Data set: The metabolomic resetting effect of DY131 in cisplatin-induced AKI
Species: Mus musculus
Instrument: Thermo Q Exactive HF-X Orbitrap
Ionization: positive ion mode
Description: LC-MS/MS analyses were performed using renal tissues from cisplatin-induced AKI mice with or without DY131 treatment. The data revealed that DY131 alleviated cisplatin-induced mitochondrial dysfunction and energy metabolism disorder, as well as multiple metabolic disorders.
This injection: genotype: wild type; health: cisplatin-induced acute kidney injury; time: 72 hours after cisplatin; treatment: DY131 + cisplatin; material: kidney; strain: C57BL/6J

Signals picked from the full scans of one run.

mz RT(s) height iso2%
326.1 154 1.9e5 -
205.1 154 4.8e4 -
298.1 154 4.4e4 -
129.1 155 2.9e5 -
140.1 155 2.6e5 -
401.8 155 1.1e5 -
118.1 155 7.4e4 -
285.1 156 2.6e5 -
169.1 156 2.4e5 -
165.1 156 2.3e5 -
866.6 156 1.9e5 -
288.3 156 1.3e5 -
443.3 156 1.3e5 -
253.1 156 1.0e5 -
392.7 156 8.5e4 -
310.2 156 6.3e4 -
83.1 157 3.8e5 -
191.1 157 2.6e5 -
247.1 157 8.2e4 -
96.0 157 7.0e4 -
151.1 158 2.7e5 -
862.6 158 2.3e5 -
84.1 158 2.3e5 -
138.1 158 2.0e5 -
81.0 158 1.3e5 -
325.1 158 1.1e5 -
267.1 158 6.2e4 -
603.5 158 5.7e4 -
170.1 159 3.9e5 -
574.3 159 2.0e5 -
154.1 159 1.8e5 -
283.1 159 9.1e4 -
443.8 159 7.1e4 -
313.3 159 4.5e4 -
290.1 160 2.9e5 -
193.1 160 1.1e5 -
249.0 160 6.7e4 -
368.4 161 2.7e5 -
423.3 161 2.3e5 -
539.3 161 1.8e5 -
